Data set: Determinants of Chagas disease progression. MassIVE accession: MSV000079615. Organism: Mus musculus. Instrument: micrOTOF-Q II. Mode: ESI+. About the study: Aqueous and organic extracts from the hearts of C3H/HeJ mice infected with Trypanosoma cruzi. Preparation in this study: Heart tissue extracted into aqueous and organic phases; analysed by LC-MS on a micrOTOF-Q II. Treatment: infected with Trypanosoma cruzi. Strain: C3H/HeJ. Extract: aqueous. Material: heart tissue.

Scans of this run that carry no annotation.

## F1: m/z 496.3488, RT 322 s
[104.1226; I=205 | 125.0145; I=145 | 184.0855; I=1000 | 185.0873; I=58 | 258.1199; I=51 | 313.2805; I=122 | 314.2847; I=38 | 419.2585; I=27 | 478.3333; I=156 | 479.3339; I=49]

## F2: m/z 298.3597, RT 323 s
[95.1007; I=881 | 158.2026; I=1000 | 186.2310; I=551 | 208.9343; I=330 | 228.9570; I=413 | 256.2632; I=404 | 279.2357; I=229]

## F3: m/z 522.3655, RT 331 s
[99.0011; I=29 | 104.1229; I=281 | 125.0157; I=174 | 184.0845; I=1000 | 185.0865; I=70 | 258.1211; I=46 | 339.2947; I=168 | 504.3463; I=177 | 505.3488; I=78 | 522.3593; I=457]

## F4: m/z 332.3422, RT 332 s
[91.0708; I=320 | 92.0748; I=145 | 119.0978; I=72 | 240.2775; I=1000 | 241.2829; I=120]

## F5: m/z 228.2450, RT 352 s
[88.0921; I=651 | 102.1055; I=1000 | 116.1183; I=584]

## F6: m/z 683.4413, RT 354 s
[129.1196; I=22 | 391.1794; I=24 | 397.2418; I=24 | 477.2518; I=19 | 542.2423; I=23 | 597.3145; I=23 | 674.4171; I=24 | 680.4433; I=33 | 681.4366; I=29 | 683.4318; I=1000]

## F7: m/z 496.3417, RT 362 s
[203.1241; I=365 | 304.1286; I=460 | 310.6953; I=568 | 313.2850; I=514 | 414.3057; I=649 | 449.3146; I=433 | 493.3226; I=1000 | 494.3389; I=581]

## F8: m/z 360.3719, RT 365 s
[91.0712; I=174 | 94.0853; I=62 | 191.0870; I=67 | 265.0994; I=70 | 268.3098; I=756 | 269.3122; I=143 | 360.3676; I=1000]

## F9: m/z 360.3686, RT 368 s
[91.0696; I=281 | 268.3087; I=613 | 269.3101; I=49 | 270.3103; I=34 | 360.3679; I=1000]

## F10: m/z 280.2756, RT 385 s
[91.0686; I=371 | 93.0861; I=242 | 95.1020; I=1000 | 105.0862; I=355 | 109.1171; I=360 | 119.1009; I=368 | 133.1125; I=244 | 175.1572; I=194 | 245.2345; I=222 | 263.2425; I=477]

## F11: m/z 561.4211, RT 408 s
[97.1177; I=35 | 128.1206; I=54 | 135.1294; I=46 | 149.1479; I=33 | 163.1632; I=29 | 247.2514; I=217 | 248.2519; I=31 | 265.2607; I=224 | 282.2881; I=1000 | 283.2940; I=96]

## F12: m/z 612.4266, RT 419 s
[233.1811; I=1000 | 331.2320; I=371 | 389.2543; I=857 | 425.3317; I=421 | 426.3282; I=486 | 447.2955; I=579 | 505.3253; I=514 | 563.3701; I=393 | 609.9058; I=393 | 610.4193; I=364]
